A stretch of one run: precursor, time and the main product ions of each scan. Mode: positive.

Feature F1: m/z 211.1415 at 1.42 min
(83.024 54); (97.098 53); (105.935 53); (125.097 66); (125.986 41); (130.086 100); (143.998 36); (156.031 66); (175.106 45); (193.932 38); (194.935 45); (195.119 55); (201.942 46); (211.138 38)

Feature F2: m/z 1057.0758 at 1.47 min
(132.117 62); (136.050 47); (140.037 34); (249.059 39); (447.080 39); (484.914 56); (593.859 61); (677.967 34); (679.681 40); (790.029 39); (904.931 44); (916.666 39); (922.013 44); (943.993 100)

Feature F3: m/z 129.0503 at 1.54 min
(98.511 85); (101.069 87); (105.014 100); (108.533 25); (126.546 51); (129.047 76)

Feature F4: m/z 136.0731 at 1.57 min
(83.210 10); (136.072 100)

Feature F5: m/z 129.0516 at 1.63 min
(87.012 100); (111.967 43); (129.048 59)

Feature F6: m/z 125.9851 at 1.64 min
(88.955 43); (99.006 97); (107.010 74); (109.066 100); (123.046 95)

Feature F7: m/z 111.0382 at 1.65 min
(79.023 46); (87.005 100); (88.022 43); (91.001 10); (96.008 61); (97.006 41); (97.026 28); (99.012 82); (99.029 11); (106.033 36); (108.017 36); (111.039 26)

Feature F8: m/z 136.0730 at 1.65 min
(116.964 39); (117.014 10); (118.985 22); (136.071 100)

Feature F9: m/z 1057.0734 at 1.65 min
(132.114 32); (273.897 41); (337.103 34); (482.374 38); (668.682 26); (738.222 55); (763.387 25); (795.284 44); (804.646 51); (943.990 100); (945.005 32); (945.063 23); (995.778 26); (1037.969 33)

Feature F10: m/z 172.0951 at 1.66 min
(90.900 21); (97.063 36); (109.099 35); (114.091 100); (131.970 25); (154.093 31); (160.033 47); (172.094 33)

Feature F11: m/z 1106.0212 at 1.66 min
(183.097 100); (185.015 40); (243.050 43); (333.212 36); (590.748 33); (722.048 38); (746.710 28); (876.278 39); (941.552 31); (943.992 89); (945.006 41); (946.008 26); (948.899 38); (989.889 26)

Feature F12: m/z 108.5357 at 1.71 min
(86.006 44); (87.003 100); (88.024 31); (90.944 31); (96.012 32); (97.026 53); (99.939 15); (106.915 44)

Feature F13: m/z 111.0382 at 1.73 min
(87.000 25); (88.009 29); (88.024 6); (96.006 7); (97.026 24); (99.011 100); (100.029 22); (107.059 7); (108.020 31); (109.014 21); (111.039 26)

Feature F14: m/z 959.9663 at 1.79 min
(142.053 21); (169.066 17); (509.186 18); (611.790 19); (628.229 14); (683.636 18); (701.876 17); (760.768 18); (764.479 21); (766.988 17); (785.386 17); (845.221 16); (938.376 17); (959.963 100)

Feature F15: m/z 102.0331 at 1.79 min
(79.017 84); (82.018 100); (88.022 60); (97.027 75); (100.031 86)

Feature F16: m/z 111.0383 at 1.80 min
(79.014 93); (83.047 61); (85.010 60); (87.001 67); (88.022 66); (90.010 69); (99.012 100); (100.029 73)

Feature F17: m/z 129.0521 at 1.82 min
(97.027 87); (110.949 54); (111.076 100); (129.050 91)

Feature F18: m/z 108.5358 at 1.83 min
(86.999 98); (96.006 97); (97.026 100); (98.011 77); (99.003 21)

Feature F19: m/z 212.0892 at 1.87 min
(97.063 38); (125.981 39); (130.086 36); (131.031 15); (133.089 40); (149.054 23); (167.131 42); (176.096 34); (188.981 25); (193.014 17); (193.105 31); (194.941 25); (195.119 23); (212.086 100)

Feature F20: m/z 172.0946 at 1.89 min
(110.002 94); (114.088 71); (114.967 84); (126.055 80); (140.954 44); (143.967 50); (150.021 100); (155.104 66)

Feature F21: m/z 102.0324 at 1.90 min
(79.016 100); (84.960 10); (88.023 92); (97.028 80)

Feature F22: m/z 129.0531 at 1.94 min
(128.040 15); (128.076 55); (128.143 54); (129.050 100); (129.095 56)

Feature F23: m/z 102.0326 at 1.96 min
(79.018 62); (88.022 100); (97.027 48); (102.029 38)

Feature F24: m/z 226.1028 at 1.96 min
(127.072 61); (130.100 17); (139.037 61); (139.117 43); (163.939 61); (182.076 36); (185.023 60); (202.973 52); (207.167 49); (226.103 100)

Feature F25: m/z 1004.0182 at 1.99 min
(140.075 33); (212.086 32); (337.271 32); (423.958 29); (530.502 30); (727.673 46); (745.775 39); (785.660 28); (827.720 30); (917.906 34); (943.995 100); (944.971 51); (945.012 28); (981.669 34)

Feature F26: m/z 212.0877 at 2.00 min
(91.052 26); (125.970 20); (129.097 12); (130.088 63); (143.996 7); (169.990 25); (176.099 15); (185.992 30); (189.980 23); (195.119 40); (198.132 31); (212.088 100)

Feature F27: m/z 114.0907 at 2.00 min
(105.886 16); (114.091 100)

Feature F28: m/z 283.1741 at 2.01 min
(95.019 31); (126.057 50); (133.081 100); (135.124 43); (177.111 45); (189.052 28); (192.032 38); (200.003 67); (207.099 27); (214.144 45); (215.198 37); (223.150 32); (281.113 27); (283.172 94)

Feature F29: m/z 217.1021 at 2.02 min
(106.985 43); (144.077 42); (158.084 38); (159.967 29); (165.984 29); (171.088 42); (177.010 28); (180.017 49); (183.105 58); (193.011 38); (197.009 35); (200.098 38); (200.878 30); (217.103 100)

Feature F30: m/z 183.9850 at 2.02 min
(106.035 31); (113.059 37); (113.980 29); (126.967 33); (131.970 32); (137.019 30); (137.102 35); (141.958 35); (149.061 25); (159.969 100); (160.035 60); (160.969 29); (165.089 25); (177.982 37)

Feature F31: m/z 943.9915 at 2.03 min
(212.083 15); (221.079 15); (352.950 18); (433.938 24); (508.608 16); (521.084 22); (544.976 19); (676.973 16); (688.046 18); (691.669 18); (880.042 14); (906.828 14); (940.363 23); (943.992 100)

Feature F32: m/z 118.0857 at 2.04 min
(100.023 23); (118.085 100)

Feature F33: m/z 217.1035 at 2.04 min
(115.977 34); (125.119 32); (144.080 62); (155.064 32); (160.951 40); (181.053 28); (183.100 32); (183.137 40); (188.064 25); (194.941 32); (199.132 30); (214.231 18); (217.105 100)

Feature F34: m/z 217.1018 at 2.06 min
(131.975 24); (144.080 100); (165.058 16); (168.005 26); (173.000 12); (173.102 27); (183.102 24); (183.986 21); (191.011 15); (194.938 19); (199.093 20); (217.102 73)

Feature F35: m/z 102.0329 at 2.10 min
(79.017 77); (88.023 100); (91.931 6); (97.028 95)

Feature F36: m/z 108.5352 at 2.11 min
(90.947 93); (98.017 100); (98.934 19)

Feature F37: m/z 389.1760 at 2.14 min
(101.057 17); (147.068 18); (172.130 25); (217.080 16); (228.101 22); (233.030 18); (237.108 18); (289.978 16); (313.194 18); (327.165 16); (359.245 19); (370.232 24); (372.224 23); (389.175 100)

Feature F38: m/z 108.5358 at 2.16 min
(87.005 86); (90.944 49); (96.008 100); (98.017 41); (98.907 59)

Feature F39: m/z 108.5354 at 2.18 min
(90.947 63); (96.008 100); (97.033 94); (97.881 30); (105.014 76)

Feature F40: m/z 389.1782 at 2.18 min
(149.025 27); (175.116 23); (215.931 30); (245.121 23); (259.100 20); (264.814 19); (272.954 20); (273.164 26); (276.112 22); (291.086 23); (319.224 19); (331.179 20); (332.106 20); (389.182 100)

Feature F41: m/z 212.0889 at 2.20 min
(130.086 27); (140.044 27); (152.037 35); (154.135 55); (176.101 36); (195.135 27); (196.129 40); (212.092 100)

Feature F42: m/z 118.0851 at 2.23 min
(100.074 30); (118.086 100)

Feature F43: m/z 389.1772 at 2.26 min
(90.887 30); (144.101 19); (242.870 21); (255.062 19); (257.193 21); (269.030 25); (278.824 19); (306.200 17); (313.162 18); (318.692 26); (323.025 27); (332.103 20); (374.178 20); (389.180 100)

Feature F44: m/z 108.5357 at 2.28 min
(86.021 89); (87.006 100); (88.020 39); (90.946 57); (97.028 78); (99.947 68); (99.961 15)

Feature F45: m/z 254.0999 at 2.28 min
(135.117 55); (139.105 25); (141.086 28); (172.096 47); (173.097 28); (177.121 26); (189.109 35); (192.920 33); (193.039 44); (202.041 28); (211.051 33); (214.097 29); (216.934 26); (254.097 100)

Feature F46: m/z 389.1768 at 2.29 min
(149.025 13); (164.917 16); (167.036 15); (219.097 12); (283.153 17); (290.164 18); (297.247 15); (315.032 16); (327.162 18); (329.294 15); (350.944 13); (359.234 15); (363.212 13); (389.177 100)

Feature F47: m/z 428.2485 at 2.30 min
(137.059 36); (144.118 40); (151.095 44); (169.030 35); (173.091 44); (185.080 39); (249.031 35); (286.175 46); (334.146 37); (340.987 42); (374.009 51); (394.975 40); (411.222 100); (412.228 54)

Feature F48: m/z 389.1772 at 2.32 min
(115.057 9); (149.019 15); (158.167 7); (166.076 8); (188.069 7); (213.107 7); (246.968 7); (250.998 8); (270.961 10); (359.241 7); (360.244 8); (369.234 7); (387.305 9); (389.179 100)

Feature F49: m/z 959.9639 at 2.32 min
(328.904 43); (492.830 48); (591.053 32); (607.001 37); (641.025 33); (722.529 45); (727.142 35); (750.343 42); (842.762 40); (854.905 30); (915.000 33); (939.925 37); (942.907 36); (959.971 100)

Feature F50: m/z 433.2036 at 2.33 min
(115.044 13); (129.088 9); (137.061 10); (187.135 8); (197.093 7); (220.064 7); (247.121 7); (252.048 11); (313.004 11); (324.173 10); (370.213 10); (398.674 9); (409.254 8); (433.203 100)

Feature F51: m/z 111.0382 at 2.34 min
(88.024 68); (96.013 100); (97.027 76); (99.015 71); (99.923 19); (100.031 59)

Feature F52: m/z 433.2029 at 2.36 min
(123.044 4); (160.093 4); (163.011 6); (211.144 5); (215.887 5); (231.162 5); (276.932 7); (313.145 6); (316.987 4); (372.209 7); (373.007 5); (404.454 10); (417.130 4); (433.204 100)

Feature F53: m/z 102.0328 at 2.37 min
(79.018 100); (88.023 57); (97.024 74)

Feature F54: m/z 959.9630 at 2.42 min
(301.167 41); (369.185 29); (382.819 35); (389.177 36); (502.106 29); (520.790 32); (597.984 34); (652.257 38); (709.857 39); (768.658 34); (780.092 30); (902.088 34); (912.621 32); (959.965 100)

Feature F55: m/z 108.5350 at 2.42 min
(87.005 100); (97.024 88); (98.919 41)

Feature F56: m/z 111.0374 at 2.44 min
(77.999 34); (87.001 81); (88.030 44); (89.942 27); (96.006 14); (97.026 68); (98.027 43); (99.012 100); (100.916 21); (101.117 26); (102.031 11)

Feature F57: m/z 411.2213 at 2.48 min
(86.093 21); (99.043 48); (111.042 31); (121.103 17); (133.084 37); (149.083 17); (151.099 25); (158.079 18); (207.130 17); (217.101 18); (328.108 20); (359.253 19); (409.181 62); (411.219 100)

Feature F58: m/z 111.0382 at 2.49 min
(87.003 56); (88.023 100); (93.070 55); (97.029 46); (98.996 28); (99.012 55)

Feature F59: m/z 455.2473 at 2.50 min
(99.043 40); (115.082 39); (161.095 41); (173.115 37); (177.108 63); (195.147 37); (224.870 39); (225.085 45); (285.846 38); (367.202 53); (387.015 40); (409.173 57); (440.956 41); (455.246 100)

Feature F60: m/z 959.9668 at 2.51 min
(172.099 55); (254.101 32); (353.829 33); (366.128 32); (377.176 36); (433.197 35); (514.864 36); (781.514 40); (806.830 34); (850.751 51); (868.698 31); (894.485 33); (941.980 33); (959.969 100)

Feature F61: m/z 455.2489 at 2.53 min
(111.043 30); (131.070 45); (134.089 24); (137.073 20); (151.097 19); (156.076 23); (184.885 20); (296.175 19); (323.172 20); (400.967 22); (409.168 39); (413.257 19); (453.227 20); (455.244 100)

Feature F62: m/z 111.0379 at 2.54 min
(79.028 22); (87.006 82); (88.022 68); (97.026 78); (99.014 100); (102.035 56)

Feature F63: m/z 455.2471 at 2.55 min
(89.056 11); (95.033 11); (99.043 20); (100.045 13); (111.046 13); (133.084 24); (134.093 16); (177.113 12); (195.118 19); (272.051 11); (367.188 13); (443.703 13); (453.209 39); (455.248 100)

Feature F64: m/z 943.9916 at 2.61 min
(282.147 14); (433.197 18); (467.179 20); (483.178 18); (517.171 17); (518.931 14); (581.206 18); (623.386 16); (676.084 15); (728.070 20); (772.648 18); (812.577 14); (924.272 22); (943.997 100)

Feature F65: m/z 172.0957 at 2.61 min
(81.065 85); (87.042 64); (95.046 60); (113.097 86); (114.091 84); (130.988 100); (137.028 15); (139.988 44); (149.005 45); (155.106 48); (155.144 94); (167.957 79); (172.099 79)

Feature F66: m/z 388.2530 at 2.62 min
(89.056 24); (133.084 44); (140.082 25); (147.065 23); (149.022 21); (211.152 25); (302.058 25); (340.983 22); (349.021 22); (350.899 24); (359.241 23); (366.759 24); (371.225 100); (388.249 59)

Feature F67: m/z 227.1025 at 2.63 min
(95.085 21); (127.108 21); (128.946 19); (129.052 16); (139.051 19); (139.110 18); (166.050 15); (182.071 22); (183.078 18); (206.102 21); (207.053 16); (209.149 16); (209.926 16); (227.104 100)

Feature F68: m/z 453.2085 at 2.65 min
(99.046 12); (133.128 9); (137.061 10); (229.081 9); (249.724 10); (266.967 13); (305.147 9); (346.926 10); (361.207 12); (371.189 9); (392.175 12); (437.228 11); (451.214 22); (453.207 100)

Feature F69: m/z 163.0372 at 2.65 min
(75.028 27); (86.017 25); (99.047 33); (101.057 24); (119.046 16); (128.020 28); (130.958 23); (146.019 6); (155.964 20); (163.040 100)

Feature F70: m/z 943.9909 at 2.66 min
(212.089 29); (262.094 22); (268.121 24); (382.165 27); (395.042 25); (453.895 23); (624.632 24); (653.115 26); (709.756 23); (750.544 25); (764.964 28); (828.613 23); (926.322 23); (943.984 100)

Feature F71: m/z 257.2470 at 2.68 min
(89.060 41); (97.970 46); (103.072 32); (117.093 43); (120.079 37); (133.085 42); (134.087 50); (145.131 38); (147.036 56); (150.135 45); (182.058 40); (204.060 31); (213.083 41); (257.244 100)

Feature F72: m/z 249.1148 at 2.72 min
(101.061 9); (132.057 10); (160.989 12); (170.073 10); (172.096 16); (183.080 12); (189.082 11); (201.036 11); (205.101 15); (213.116 10); (227.102 20); (233.068 10); (242.941 10); (249.115 100)

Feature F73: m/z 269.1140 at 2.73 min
(112.118 46); (165.117 48); (166.976 42); (173.086 45); (182.912 43); (187.148 41); (227.025 46); (243.050 40); (247.027 69); (247.101 72); (248.041 52); (249.071 49); (251.121 63); (269.118 100)

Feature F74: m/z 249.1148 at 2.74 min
(95.085 15); (152.054 15); (154.068 15); (158.119 16); (161.060 15); (183.081 17); (189.041 15); (189.074 19); (217.148 21); (220.943 19); (227.108 19); (230.274 20); (233.065 16); (249.116 100)

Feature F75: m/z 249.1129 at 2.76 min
(109.064 15); (123.115 13); (139.042 17); (150.102 11); (161.105 16); (171.078 14); (187.070 15); (191.069 12); (204.035 14); (227.106 23); (231.131 12); (233.068 13); (234.148 15); (249.116 100)

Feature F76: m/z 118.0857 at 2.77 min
(98.930 17); (118.085 100)

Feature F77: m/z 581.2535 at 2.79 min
(104.108 9); (113.057 11); (165.874 9); (248.137 10); (251.030 12); (255.106 9); (289.220 9); (295.143 10); (403.188 9); (476.958 10); (479.000 9); (520.009 10); (537.217 9); (581.252 100)

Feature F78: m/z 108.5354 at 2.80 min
(86.006 40); (87.005 100); (96.008 50)

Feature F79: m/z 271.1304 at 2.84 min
(95.044 17); (145.019 23); (163.158 15); (167.151 15); (196.084 15); (205.097 18); (219.150 22); (227.057 18); (227.098 20); (233.067 33); (252.080 18); (252.152 16); (253.227 16); (271.128 100)

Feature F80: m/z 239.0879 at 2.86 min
(91.054 35); (120.080 73); (121.083 26); (144.098 43); (158.900 31); (161.052 27); (166.089 28); (177.124 37); (181.076 38); (189.161 43); (205.001 29); (235.083 29); (239.086 100)

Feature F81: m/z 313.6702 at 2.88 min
(89.057 55); (101.023 40); (133.085 69); (142.058 40); (192.915 40); (208.100 40); (211.190 46); (230.111 64); (238.095 40); (269.115 100); (303.148 43); (305.102 46); (305.162 91); (306.166 66)

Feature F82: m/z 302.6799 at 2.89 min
(89.058 100); (100.055 55); (111.042 53); (111.114 49); (119.079 48); (155.069 52); (199.093 49); (217.101 48); (229.159 48); (239.148 52); (250.086 52); (279.060 49); (283.170 52); (287.151 54)

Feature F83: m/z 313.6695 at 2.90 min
(89.059 99); (164.048 54); (175.027 71); (177.118 56); (203.089 57); (208.099 100); (217.104 52); (223.094 55); (269.118 54); (279.156 56); (283.146 67); (291.118 79); (305.158 54); (305.196 58)

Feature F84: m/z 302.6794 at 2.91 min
(83.051 58); (89.059 90); (137.058 50); (155.106 100); (160.080 49); (208.075 54); (210.988 48); (247.033 48); (251.225 45); (254.129 56); (267.083 56); (285.277 70); (294.160 44); (300.853 59)

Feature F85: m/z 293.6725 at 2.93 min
(87.040 56); (101.057 56); (133.089 78); (144.074 59); (166.089 93); (171.023 53); (175.090 61); (176.088 58); (177.113 57); (188.103 61); (193.061 53); (207.099 55); (240.104 63); (285.166 100)

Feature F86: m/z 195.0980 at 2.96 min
(89.058 11); (90.061 9); (136.070 10); (137.099 20); (150.977 12); (154.990 9); (155.103 10); (164.986 11); (176.978 7); (178.091 7); (193.050 7); (195.099 100)

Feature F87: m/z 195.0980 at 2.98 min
(115.943 12); (121.103 9); (129.875 9); (132.979 7); (136.074 7); (140.834 12); (151.168 11); (171.961 9); (195.098 100)

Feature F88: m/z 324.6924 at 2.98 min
(89.059 100); (99.043 23); (100.053 24); (122.065 37); (133.084 51); (155.112 21); (177.112 43); (197.110 34); (205.016 36); (229.159 22); (272.150 26); (294.170 22); (316.178 53); (323.140 25)

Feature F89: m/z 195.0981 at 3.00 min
(89.064 20); (109.956 9); (119.085 16); (137.097 15); (139.079 18); (195.099 100)

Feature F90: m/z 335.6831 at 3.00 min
(89.059 100); (111.042 41); (122.069 33); (133.084 75); (177.110 30); (188.102 27); (207.130 27); (261.136 28); (262.110 27); (274.145 34); (305.157 32); (325.198 27); (327.167 36); (328.169 40)

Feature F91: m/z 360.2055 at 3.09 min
(87.042 27); (89.058 100); (111.043 37); (122.062 16); (133.084 56); (144.077 16); (155.069 14); (166.089 19); (197.107 12); (219.122 18); (221.139 13); (241.135 24); (261.132 15); (305.154 12)

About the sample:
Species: Homo sapiens
Instrument: maXis
Study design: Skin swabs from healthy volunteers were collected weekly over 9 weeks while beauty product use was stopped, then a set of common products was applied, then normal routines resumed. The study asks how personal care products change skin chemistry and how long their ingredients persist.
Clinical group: healthy
Time: week 0
Treatment: personal products before study
Method: C18 positive ESI, maXis Q-TOF
Material: skin swab, Arm
Study: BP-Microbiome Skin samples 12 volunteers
